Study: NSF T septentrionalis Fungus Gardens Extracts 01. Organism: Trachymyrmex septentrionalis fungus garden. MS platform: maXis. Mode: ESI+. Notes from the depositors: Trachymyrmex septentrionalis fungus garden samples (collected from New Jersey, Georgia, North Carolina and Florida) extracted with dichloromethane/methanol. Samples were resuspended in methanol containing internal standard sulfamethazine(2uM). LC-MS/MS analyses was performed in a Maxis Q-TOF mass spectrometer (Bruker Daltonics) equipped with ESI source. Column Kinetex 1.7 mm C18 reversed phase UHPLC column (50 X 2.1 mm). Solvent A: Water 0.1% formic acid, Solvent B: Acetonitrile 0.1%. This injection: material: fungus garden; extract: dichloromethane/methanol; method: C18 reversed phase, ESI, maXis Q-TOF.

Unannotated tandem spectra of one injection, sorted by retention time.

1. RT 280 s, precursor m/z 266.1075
# Peak m/z	int (%)
253.113	3
251.055	5
250.057	5
227.111	4
223.148	7
222.088	5
213.067	7
211.061	4
210.042	15
209.109	5
200.037	4
199.050	8
198.045	100
195.055	6
185.071	4
185.019	3
183.017	15
182.049	4
170.046	9

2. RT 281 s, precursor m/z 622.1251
# Peak m/z	int (%)
615.325	30
599.133	100
586.204	32
582.316	47
569.313	35
567.311	35
530.926	34
525.292	30
481.263	36
449.744	40
437.248	37
427.269	33
351.049	35
350.185	37
342.870	30
331.223	33
309.193	42
303.360	36
227.052	30
221.140	35
190.117	38
174.072	32

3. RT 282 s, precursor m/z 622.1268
# Peak m/z	int (%)
599.513	44
597.007	57
585.983	61
580.495	59
577.750	59
565.133	100
471.093	53
454.043	50
423.135	59
376.204	54
374.947	47
360.941	46
350.177	55
349.190	61
327.149	53
313.018	47
264.952	45
258.082	57
243.127	89
196.085	51
188.102	57
179.031	65

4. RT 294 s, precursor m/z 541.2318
# Peak m/z	int (%)
509.144	9
484.115	9
447.229	12
438.229	10
404.722	9
332.110	20
331.106	95
314.132	10
314.104	22
313.095	100
304.108	10
303.104	11
285.101	67
284.138	9
267.238	9
267.093	38
252.118	10
251.121	11
240.110	10
218.095	12
207.051	12
180.041	9

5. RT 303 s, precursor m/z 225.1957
# Peak m/z	int (%)
225.195	100
210.124	11
191.004	11
166.986	6

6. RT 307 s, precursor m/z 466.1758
# Peak m/z	int (%)
463.134	3
423.150	3
422.086	4
409.181	2
394.091	12
393.087	100
373.988	3
371.158	3
339.023	3
338.021	11
337.023	40
324.948	3
307.012	3
294.957	3
294.208	3
290.216	2
274.106	3
263.017	2
251.136	4
237.142	4
197.058	2
175.024	3

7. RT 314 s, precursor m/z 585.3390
# Peak m/z	int (%)
585.343	8
487.020	6
437.178	7
373.227	8
372.224	17
371.999	7
371.214	100
350.234	10
325.218	34
324.220	40
316.050	7
305.101	7
288.908	8
255.096	8
240.926	7
239.093	6
229.130	10
222.055	8
216.126	40
215.058	9
202.109	62
181.021	9

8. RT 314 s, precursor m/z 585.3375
# Peak m/z	int (%)
585.337	22
563.803	6
500.255	5
497.328	6
481.089	14
397.234	7
372.220	28
371.218	54
359.001	5
331.183	15
325.223	16
324.214	33
285.205	5
261.147	8
255.157	6
244.148	6
230.155	6
217.128	15
216.123	100
202.109	35
199.144	7
184.140	8

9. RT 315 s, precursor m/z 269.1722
# Peak m/z	int (%)
267.101	6
256.138	9
254.249	6
245.072	6
241.237	13
240.234	100
237.041	6
226.259	5
225.244	8
224.235	36
223.222	4
222.224	20
222.189	7
217.190	6
217.085	13
183.179	8
179.006	8

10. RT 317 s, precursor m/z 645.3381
# Peak m/z	int (%)
624.695	10
535.296	13
489.493	9
483.184	9
417.302	20
416.296	95
399.294	24
398.291	100
381.283	12
380.279	37
374.094	11
351.287	19
350.268	87
339.270	14
332.259	18
332.221	9
313.911	9
309.208	10
296.260	9
254.252	15
234.001	12
220.167	9

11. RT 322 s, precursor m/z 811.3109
# Peak m/z	int (%)
773.162	7
737.157	6
718.000	7
691.303	5
524.017	6
501.093	6
486.270	5
461.093	6
427.141	26
426.143	32
425.136	100
410.162	14
409.158	25
390.298	6
363.140	5
359.023	6
348.168	8
260.052	6
215.126	6
205.108	6
205.011	6
184.983	6

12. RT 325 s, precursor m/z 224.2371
# Peak m/z	int (%)
222.191	12
207.090	100
206.121	18
206.085	61
205.083	32
180.097	22
179.023	14
169.077	19

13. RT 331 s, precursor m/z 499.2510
# Peak m/z	int (%)
499.251	100
496.197	2
455.296	2
454.946	2
448.242	2
389.026	2
380.138	2
350.974	2
338.266	2
333.102	2
292.971	2
271.246	4
270.244	19
265.143	2
261.104	2
259.929	2
257.100	3
244.003	2
225.240	10
224.236	77
171.025	2

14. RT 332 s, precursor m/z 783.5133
# Peak m/z	int (%)
567.280	3
558.261	3
533.847	4
474.187	4
451.177	4
418.312	7
417.312	17
416.301	100
409.160	19
400.290	4
399.296	30
398.288	94
381.281	14
380.279	30
362.270	7
352.280	4
351.270	17
350.268	63
338.270	14
270.244	8
237.227	7
170.140	5

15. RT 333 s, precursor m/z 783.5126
# Peak m/z	int (%)
659.807	7
596.904	6
513.249	9
479.259	6
477.117	6
418.312	6
417.299	22
416.300	100
403.239	6
402.164	6
400.298	8
399.289	20
398.292	80
381.280	8
380.277	35
352.268	7
351.271	9
350.269	54
338.270	9
310.685	9
270.240	16
224.235	11

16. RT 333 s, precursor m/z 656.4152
# Peak m/z	int (%)
640.257	6
588.964	8
520.293	7
487.732	8
481.211	10
465.112	5
454.132	6
409.165	11
358.158	9
356.989	6
354.161	5
271.257	7
271.142	12
270.244	32
269.109	5
256.135	9
249.111	9
236.976	6
226.245	5
225.241	19
224.238	100
215.991	5

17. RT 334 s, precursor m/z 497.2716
# Peak m/z	int (%)
497.272	100
495.422	3
480.036	4
402.718	5
397.184	5
387.171	3
341.242	4
338.183	5
311.173	4
305.015	3
292.957	4
271.248	5
270.243	22
250.119	4
245.075	4
243.058	4
235.059	4
231.017	5
225.240	9
224.237	29
214.888	3
198.108	3

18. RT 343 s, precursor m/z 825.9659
# Peak m/z	int (%)
825.970	100
824.019	13
822.038	13
712.311	10
628.772	11
577.161	17
575.498	16
533.900	15
523.066	11
487.943	14
443.893	12
443.143	11
440.292	12
437.192	22
424.369	14
409.174	82
384.140	14
379.126	12
326.091	12
324.210	10
283.095	13
229.129	13

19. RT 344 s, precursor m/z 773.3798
# Peak m/z	int (%)
693.997	5
587.224	5
574.874	7
505.050	9
487.277	6
476.243	5
461.165	7
430.237	5
410.163	5
409.165	14
388.191	19
387.323	12
387.191	57
387.076	5
386.241	8
358.939	5
351.302	6
332.141	25
331.131	100
295.100	5
192.009	5
175.016	11

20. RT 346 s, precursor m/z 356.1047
# Peak m/z	int (%)
341.212	3
333.216	3
328.099	10
326.093	3
323.310	4
311.102	23
311.031	6
310.098	100
300.110	3
293.023	3
284.085	4
283.103	4
282.104	21
281.093	7
271.137	3
267.131	3
265.072	3
255.106	5
210.058	3
192.044	4
177.020	3
176.014	4

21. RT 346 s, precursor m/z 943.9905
# Peak m/z	int (%)
943.981	100
902.601	8
901.991	23
886.870	9
881.085	11
849.222	9
769.075	9
678.009	10
597.296	9
579.795	12
560.236	8
554.271	8
547.175	10
516.198	8
498.982	10
477.051	8
460.658	10
440.215	9
431.282	8
362.154	12
341.317	8
285.216	9

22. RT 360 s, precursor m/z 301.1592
# Peak m/z	int (%)
301.163	30
287.043	11
284.298	38
282.279	18
273.101	10
268.262	67
257.231	10
227.156	16
224.237	8
223.110	100
210.224	9
205.109	15
202.134	15
198.134	16
195.113	13
195.081	17
190.072	8
189.081	13
187.112	12
180.090	21
179.983	13

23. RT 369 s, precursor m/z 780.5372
# Peak m/z	int (%)
694.004	3
485.142	2
447.249	6
339.336	2
313.266	6
312.262	27
311.258	100
298.275	12
252.271	11
247.062	3
238.226	3
229.052	4
194.096	2

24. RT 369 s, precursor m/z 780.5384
# Peak m/z	int (%)
693.983	5
448.255	3
447.246	3
391.223	4
339.333	3
313.265	4
312.262	31
311.258	100
299.280	2
298.275	8
253.276	3
252.270	10
247.060	3
237.222	3

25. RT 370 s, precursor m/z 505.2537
# Peak m/z	int (%)
505.257	39
502.379	13
499.109	13
470.228	14
444.325	12
432.222	16
431.224	11
415.197	15
390.246	29
332.227	14
319.236	20
318.143	15
312.279	17
311.260	100
302.166	16
250.074	21
229.081	15
225.871	13
210.227	15
195.002	42
194.068	13
177.011	16

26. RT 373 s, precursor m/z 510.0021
# Peak m/z	int (%)
498.496	100
473.206	65
468.409	62
459.028	44
435.357	39
431.016	41
425.276	39
425.026	39
413.280	41
389.209	40
367.092	81
360.930	37
360.127	56
355.197	54
341.174	40
339.978	36
329.189	53
328.182	50
261.193	59
248.199	37
237.155	56
192.956	43

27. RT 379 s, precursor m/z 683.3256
# Peak m/z	int (%)
683.324	100
667.328	3
666.443	6
665.433	23
664.434	62
663.345	2
662.346	2
648.428	3
647.459	3
646.429	4
606.395	6
605.397	8
588.388	4
587.397	5
542.420	8
541.430	7
523.430	3
339.330	6
327.187	2
326.322	3
325.312	3
313.256	2

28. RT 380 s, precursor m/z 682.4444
# Peak m/z	int (%)
682.446	20
666.438	18
665.437	46
664.435	100
647.431	7
646.413	5
607.407	4
606.402	8
605.392	18
587.382	9
577.267	4
542.422	7
541.421	23
523.406	3
487.376	4
477.271	3
391.325	4
345.191	4
339.339	8
334.225	4
325.321	9
232.175	4

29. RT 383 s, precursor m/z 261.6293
# Peak m/z	int (%)
259.294	80
256.039	31
241.271	67
238.956	35
233.096	25
228.979	100
223.142	18
218.144	38
213.959	39
212.979	46
212.959	49
208.929	40
206.114	49
205.164	17
202.165	34
195.948	82
192.957	88

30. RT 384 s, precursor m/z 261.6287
# Peak m/z	int (%)
259.287	88
229.992	46
228.978	62
227.052	32
212.979	46
211.973	81
210.972	48
193.967	38
192.955	100
174.946	38

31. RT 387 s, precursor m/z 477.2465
# Peak m/z	int (%)
477.245	100
475.392	2
460.314	2
432.247	2
430.265	2
404.147	3
399.184	2
398.188	3
397.185	31
397.138	3
375.244	2
363.330	2
337.271	3
325.267	11
313.272	5
305.251	1
286.126	4
276.057	2
229.136	2
228.983	2
226.256	3
205.086	3

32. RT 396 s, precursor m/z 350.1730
# Peak m/z	int (%)
336.330	100
319.315	13
318.138	16
313.329	7
290.176	10
287.155	21
284.931	13
284.172	11
274.115	15
270.290	15
262.032	14
251.980	10
251.239	14
250.186	11
249.180	14
224.205	12
219.178	12
195.116	9

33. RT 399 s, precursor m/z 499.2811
# Peak m/z	int (%)
493.224	9
477.220	4
476.217	16
475.215	67
460.251	6
459.248	100
458.201	6
457.200	19
441.237	10
364.972	2
361.264	3
340.290	2
339.289	28
339.224	3
228.977	2

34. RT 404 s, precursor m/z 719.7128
# Peak m/z	int (%)
677.957	2
493.235	2
477.218	2
476.211	6
475.212	12
457.203	7
389.370	2
368.372	25
367.369	100
354.354	5
353.351	44
351.342	2
350.336	7
337.322	5
336.329	18
195.005	5

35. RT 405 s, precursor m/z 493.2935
# Peak m/z	int (%)
478.209	13
476.320	13
475.299	19
474.176	12
457.195	14
387.106	19
350.976	12
341.287	13
340.291	27
339.291	100
324.130	13
276.132	13
275.116	19
265.260	17
243.058	12
241.059	13
225.160	16
214.963	17
213.047	15
211.038	18
197.033	12
188.146	14

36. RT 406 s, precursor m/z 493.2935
# Peak m/z	int (%)
453.317	16
447.240	17
435.986	16
435.040	14
420.087	13
401.025	24
375.964	19
361.170	17
340.293	49
339.286	100
312.067	22
286.040	17
284.144	15
270.955	25
244.072	18
241.062	14
216.150	21
207.121	19
195.033	15
192.942	20
187.154	19
184.080	18

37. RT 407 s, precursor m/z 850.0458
# Peak m/z	int (%)
850.039	4
827.147	3
816.493	3
809.993	8
808.999	15
808.004	100
762.520	4
675.997	4
637.341	3
555.270	4
524.245	3
521.751	5
498.001	3
488.274	4
443.270	3
432.356	3
369.376	3
368.369	23
367.367	24
341.358	3
340.286	3
223.107	4

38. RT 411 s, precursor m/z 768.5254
# Peak m/z	int (%)
459.281	4
458.284	29
457.279	100
440.273	11
439.268	30
421.256	7
367.367	5
358.191	4
357.189	21
340.183	6
339.180	25
330.232	5
329.232	20
321.171	5
311.221	7
293.174	2
247.157	6
230.149	14
229.143	82
221.081	3
212.139	12
211.133	92

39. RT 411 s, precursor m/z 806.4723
# Peak m/z	int (%)
806.473	98
803.417	5
688.327	4
579.330	4
575.510	3
555.770	4
538.290	7
533.269	5
531.214	3
515.213	6
513.242	3
495.327	4
495.226	7
479.257	4
435.288	4
381.080	3
355.311	7
354.308	31
353.307	100
285.104	4
271.246	3
184.070	4

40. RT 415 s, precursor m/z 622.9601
# Peak m/z	int (%)
585.404	10
563.332	11
541.257	13
368.051	17
356.207	13
340.988	20
338.218	10
337.207	10
334.225	11
325.344	20
324.973	33
324.229	17
322.973	100
322.242	10
321.296	13
321.211	12
321.181	51
320.251	14
295.080	11
291.116	12
257.128	11
230.023	10

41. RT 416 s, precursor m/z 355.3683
# Peak m/z	int (%)
355.370	67
353.304	12
353.198	11
341.983	6
339.343	31
339.225	6
338.343	100
337.341	8
336.328	20
325.323	5
306.162	6
284.304	11
282.195	8
270.277	10
266.251	6
253.248	23
231.076	9
215.058	7
210.969	10
205.102	7
200.939	5
175.019	9

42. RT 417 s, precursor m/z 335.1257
# Peak m/z	int (%)
333.333	3
333.269	7
332.258	4
301.153	2
276.202	4
256.266	16
227.061	5
224.113	22
223.112	100
217.076	5
213.124	6
208.094	5
205.101	7
195.118	3
177.127	3
173.091	4

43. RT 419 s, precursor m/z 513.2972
# Peak m/z	int (%)
507.235	4
491.241	3
490.226	9
489.231	44
474.265	6
473.262	100
472.224	2
471.216	10
455.255	15
393.294	5
364.973	2
353.304	19
308.945	2
195.003	2

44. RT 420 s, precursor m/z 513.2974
# Peak m/z	int (%)
490.235	7
489.227	25
474.271	5
473.263	100
471.220	10
455.251	10
393.297	4
354.311	3
353.303	17
318.108	2

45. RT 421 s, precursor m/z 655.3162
# Peak m/z	int (%)
655.313	37
601.276	3
600.256	43
599.252	94
545.194	6
544.197	31
543.190	100
490.237	4
488.133	6
487.124	8
380.243	5
377.212	4
370.184	13
369.182	48
331.130	12
314.121	8
313.123	31
284.119	4
283.109	14
257.054	7
227.048	6
181.025	13

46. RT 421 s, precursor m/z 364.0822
# Peak m/z	int (%)
364.082	69
350.344	100
348.336	4
345.134	11
338.293	7
316.079	10
287.038	12
286.033	25
274.248	14
270.976	11
265.251	16
261.029	14
260.110	9
260.021	41
253.121	8
253.012	14
235.118	12
208.115	9
183.083	23
173.018	15
167.992	12

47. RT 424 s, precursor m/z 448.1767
# Peak m/z	int (%)
438.227	12
413.299	14
405.204	17
404.188	100
363.294	15
350.354	15
333.237	16
326.280	11
315.221	16
312.200	14
301.022	11
267.095	11
266.248	14
264.160	12
248.210	17
232.038	13
218.083	17
204.138	11
193.028	17
191.144	11
179.193	11
178.165	12

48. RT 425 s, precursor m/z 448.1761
# Peak m/z	int (%)
445.375	8
429.447	7
405.187	11
404.183	100
369.302	10
369.277	9
367.382	9
362.282	9
350.128	9
349.070	9
340.148	10
339.222	10
334.139	8
313.058	7
310.064	8
302.070	12
297.192	11
248.212	22
233.049	11
231.145	9
227.141	7
209.128	8

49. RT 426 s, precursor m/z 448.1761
# Peak m/z	int (%)
448.171	24
445.388	6
406.187	13
405.183	14
404.188	100
391.360	9
367.293	7
350.298	6
345.191	7
335.151	6
315.123	6
309.331	6
291.167	8
281.089	6
255.321	6
236.140	6
232.054	6
232.033	6
220.128	6
210.067	6
186.956	8
179.069	7

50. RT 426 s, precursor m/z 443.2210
# Peak m/z	int (%)
441.296	15
383.201	34
382.204	100
380.061	13
379.159	13
377.140	30
367.122	14
324.329	17
309.209	15
309.176	16
284.093	14
281.319	13
272.074	25
263.176	13
258.107	14
251.073	13
228.067	96
211.063	20
210.062	93
198.059	37
184.043	30
172.030	13

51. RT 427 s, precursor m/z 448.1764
# Peak m/z	int (%)
448.177	10
446.374	2
406.185	5
405.186	23
404.187	100
392.403	2
392.374	3
391.371	5
324.327	4
309.176	4
261.223	3
232.040	5
179.021	2

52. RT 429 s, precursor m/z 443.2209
# Peak m/z	int (%)
438.179	13
382.203	93
349.663	16
339.267	17
338.270	62
332.125	15
331.130	75
275.065	14
273.058	44
272.137	15
272.056	100
249.122	23
237.128	18
229.101	21
228.071	63
227.052	20
212.055	24
211.064	17
210.056	71
202.112	14
199.153	16
175.017	13

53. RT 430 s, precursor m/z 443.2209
# Peak m/z	int (%)
437.049	14
383.211	11
382.205	56
366.087	9
338.263	9
331.128	21
276.161	8
273.063	15
272.059	100
267.119	7
264.028	7
263.121	8
256.062	7
254.169	18
246.008	9
229.107	8
228.070	30
210.059	40
202.109	7
199.151	8
194.146	9
193.088	9

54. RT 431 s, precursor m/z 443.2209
# Peak m/z	int (%)
405.223	5
384.151	5
383.200	13
382.206	32
375.187	8
338.265	6
330.150	5
273.061	9
272.058	100
256.195	6
256.064	10
255.095	6
254.175	10
246.014	6
237.112	5
231.069	6
228.069	55
211.065	12
210.059	30
202.106	5
198.064	6
184.041	19

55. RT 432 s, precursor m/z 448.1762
# Peak m/z	int (%)
448.176	100
406.183	6
405.191	22
404.187	79
274.061	3
232.045	4
218.129	3

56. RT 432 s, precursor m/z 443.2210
# Peak m/z	int (%)
384.209	7
383.205	28
382.202	69
357.170	4
320.264	4
273.083	4
273.057	10
272.059	100
270.085	5
256.067	5
254.176	9
230.065	16
229.076	4
228.071	57
212.054	4
211.059	11
210.059	44
198.057	18
197.074	4
184.076	6
184.043	26
173.132	4

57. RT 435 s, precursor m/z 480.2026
# Peak m/z	int (%)
480.206	21
478.449	4
435.334	5
405.192	26
404.188	100
391.173	4
382.211	7
353.339	4
341.308	5
339.160	7
333.143	4
313.102	7
308.293	7
295.186	5
232.042	5
228.067	5
210.058	15
207.072	4
198.059	7
191.185	4
186.090	4
185.138	8

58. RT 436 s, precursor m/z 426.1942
# Peak m/z	int (%)
399.177	14
392.374	14
382.202	24
378.949	11
363.268	16
357.172	12
328.306	14
325.332	18
324.327	44
319.232	12
287.153	11
273.071	17
272.059	100
263.048	11
259.142	11
257.222	10
229.074	15
228.073	12
210.055	26
205.101	12
183.115	11
177.094	12

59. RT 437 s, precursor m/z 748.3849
# Peak m/z	int (%)
450.176	7
449.180	22
448.177	100
405.189	3
404.186	12

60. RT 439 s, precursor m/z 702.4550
# Peak m/z	int (%)
667.450	2
632.193	2
624.484	2
604.540	2
561.283	3
541.406	4
540.399	11
539.792	2
504.975	2
448.173	6
391.363	3
386.401	9
370.395	5
369.395	22
368.702	4
368.388	100
351.385	10
350.378	38
339.371	7
299.180	2
289.070	2
205.129	3

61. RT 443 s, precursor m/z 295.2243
# Peak m/z	int (%)
293.271	21
293.194	10
293.174	12
283.029	16
282.106	100
273.150	19
268.101	17
267.004	9
256.126	11
254.074	10
253.142	9
252.271	12
240.129	13
239.063	23
234.098	9
195.149	17

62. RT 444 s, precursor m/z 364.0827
# Peak m/z	int (%)
364.084	52
345.230	6
287.037	12
286.035	100
283.259	6
280.087	5
262.017	11
260.019	31
258.235	5
255.091	5
254.071	7
236.231	6
236.198	21
231.109	5
219.192	7
210.187	5
183.080	5
182.065	7
181.061	5
178.091	6
169.103	6
166.985	13

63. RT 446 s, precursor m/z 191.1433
# Peak m/z	int (%)
191.145	100
177.463	3
176.115	3
175.115	31
